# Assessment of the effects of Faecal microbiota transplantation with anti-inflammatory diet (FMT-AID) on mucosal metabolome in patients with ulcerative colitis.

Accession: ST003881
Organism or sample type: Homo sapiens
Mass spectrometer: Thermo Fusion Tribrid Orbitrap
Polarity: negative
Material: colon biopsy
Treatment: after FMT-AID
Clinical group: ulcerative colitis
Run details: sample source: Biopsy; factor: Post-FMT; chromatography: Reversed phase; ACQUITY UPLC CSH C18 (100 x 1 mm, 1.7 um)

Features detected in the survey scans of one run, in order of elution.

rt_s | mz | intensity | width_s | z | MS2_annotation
5 | 112.9855 | 1.3e6 | 9 | - |
13 | 116.9284 | 1.6e6 | 14 | - |
17 | 91.0035 | 2.2e6 | 7 | - |
20 | 112.9855 | 1.4e6 | 16 | - |
24 | 91.0035 | 2.2e6 | 17 | - |
24 | 116.9284 | 1.6e6 | 17 | - |
29 | 226.9661 | 8.0e5 | 5 | - |
29 | 115.9206 | 6.5e5 | 7 | - |
29 | 242.9432 | 3.7e5 | 12 | 1 |
29 | 148.9497 | 3.6e5 | 7 | - |
29 | 304.9096 | 2.7e5 | 7 | - |
29 | 175.9686 | 2.7e5 | 9 | - |
29 | 275.9063 | 2.6e5 | 7 | - |
29 | 164.9348 | 2.4e5 | 9 | - |
31 | 158.9785 | 7.4e6 | 7 | 1 |
31 | 174.9561 | 5.0e6 | 7 | 1 |
31 | 288.9369 | 2.3e6 | 5 | - |
31 | 402.9176 | 5.1e5 | 7 | - |
31 | 304.9143 | 4.8e5 | 5 | - |
31 | 356.9246 | 4.3e5 | 5 | - |
31 | 146.9612 | 2.4e5 | 7 | - |
32 | 378.9163 | 1.3e6 | 5 | - |
32 | 294.9539 | 1.2e6 | 7 | 1 |
32 | 362.9417 | 1.0e6 | 5 | - |
32 | 310.9294 | 9.0e5 | 7 | - |
32 | 242.9437 | 8.2e5 | 5 | 1 |
32 | 394.8909 | 8.1e5 | 9 | - |
32 | 228.9637 | 3.5e5 | 7 | - |
32 | 227.9670 | 2.8e5 | 7 | - |
36 | 264.9349 | 4.4e6 | 7 | - |
36 | 248.9609 | 4.1e6 | 9 | - |
36 | 332.9226 | 2.9e6 | 7 | - |
36 | 348.8966 | 2.8e6 | 7 | - |
36 | 280.9089 | 2.4e6 | 7 | - |
36 | 416.8843 | 2.1e6 | 7 | - |
36 | 180.9731 | 2.0e6 | 7 | - |
36 | 364.8705 | 1.6e6 | 7 | - |
36 | 432.8582 | 1.5e6 | 7 | - |
36 | 316.9486 | 1.5e6 | 12 | - |
36 | 400.9102 | 1.3e6 | 7 | - |
36 | 196.9471 | 1.1e6 | 7 | - |
36 | 296.8829 | 7.0e5 | 7 | - |
36 | 130.9576 | 4.4e5 | 7 | - |
38 | 112.9855 | 1.6e7 | 9 | 1 | C2F3O2-
38 | 128.9595 | 5.6e6 | 5 | - |
38 | 173.1044 | 1.5e6 | 7 | - | C6H13N4O2-
38 | 241.0922 | 7.3e5 | 5 | - |
38 | 257.0662 | 3.7e5 | 5 | - |
38 | 222.0499 | 3.5e5 | 7 | - |
39 | 225.0617 | 1.2e7 | 7 | 1 |
39 | 140.0117 | 7.3e6 | 7 | 1 |
39 | 284.0991 | 2.5e6 | 5 | - |
39 | 154.0621 | 2.5e6 | 7 | - | histidine, C6H9N3O2 [M-H]-
39 | 207.9993 | 1.9e6 | 7 | - |
39 | 207.9689 | 7.2e5 | 5 | - |
39 | 223.9734 | 5.8e5 | 7 | - |
39 | 128.0348 | 5.8e5 | 7 | - | C5H6NO3-
41 | 124.0073 | 4.3e7 | 5 | 1 | C2H7NO3S [M-H]-
41 | 118.0509 | 3.8e6 | 7 | - | C4H9NO3 [M-H]-
41 | 179.0561 | 2.3e6 | 12 | 1 |
41 | 293.0429 | 1.9e6 | 7 | - |
41 | 228.0643 | 1.8e6 | 7 | - | C6H15NO6P-
41 | 287.0088 | 1.3e6 | 7 | - |
41 | 304.0711 | 1.1e6 | 5 | - |
41 | 307.0738 | 1.1e6 | 5 | - |
41 | 309.0168 | 9.9e5 | 7 | - |
41 | 320.0756 | 8.9e5 | 7 | - |
41 | 279.0272 | 8.6e5 | 7 | - |
41 | 127.0512 | 8.4e5 | 7 | - |
41 | 168.0430 | 7.9e5 | 7 | - |
41 | 302.9828 | 7.7e5 | 7 | - |
41 | 281.0313 | 7.0e5 | 7 | - |
41 | 287.0653 | 5.5e5 | 7 | - |
41 | 265.0268 | 5.0e5 | 5 | - |
41 | 314.0974 | 4.3e5 | 7 | - |
41 | 295.0011 | 4.2e5 | 7 | - |
41 | 214.0485 | 3.9e5 | 7 | - |
41 | 125.0066 | 3.2e5 | 7 | - |
41 | 79.9572 | 2.9e5 | 5 | - |
41 | 295.0317 | 2.8e5 | 7 | - |
41 | 300.0818 | 2.6e5 | 5 | - |
43 | 146.0458 | 1.3e8 | 8 | 1 | C5H9NO4 [M-H]-
43 | 128.0352 | 1.3e7 | 6 | 1 | C5H6NO3-
43 | 102.0560 | 2.3e6 | 8 | - |
43 | 249.0216 | 2.2e6 | 10 | - | C4H13N2O6S2-
43 | 205.0516 | 1.4e6 | 6 | - |
43 | 315.0815 | 1.4e6 | 5 | - |
43 | 381.0810 | 1.2e6 | 5 | - |
43 | 301.0657 | 1.0e6 | 8 | - |
43 | 232.0614 | 1.0e6 | 5 | - |
43 | 309.0472 | 8.3e5 | 7 | - |
43 | 231.0650 | 7.6e5 | 5 | - |
43 | 379.0883 | 6.9e5 | 5 | - |
43 | 291.0741 | 6.9e5 | 5 | - |
43 | 249.0593 | 6.4e5 | 6 | - |
43 | 218.0449 | 6.4e5 | 5 | - |
43 | 174.0883 | 6.4e5 | 8 | - |
43 | 331.0553 | 6.3e5 | 6 | - |
43 | 214.0335 | 6.0e5 | 8 | - |
43 | 114.0196 | 4.6e5 | 10 | - |
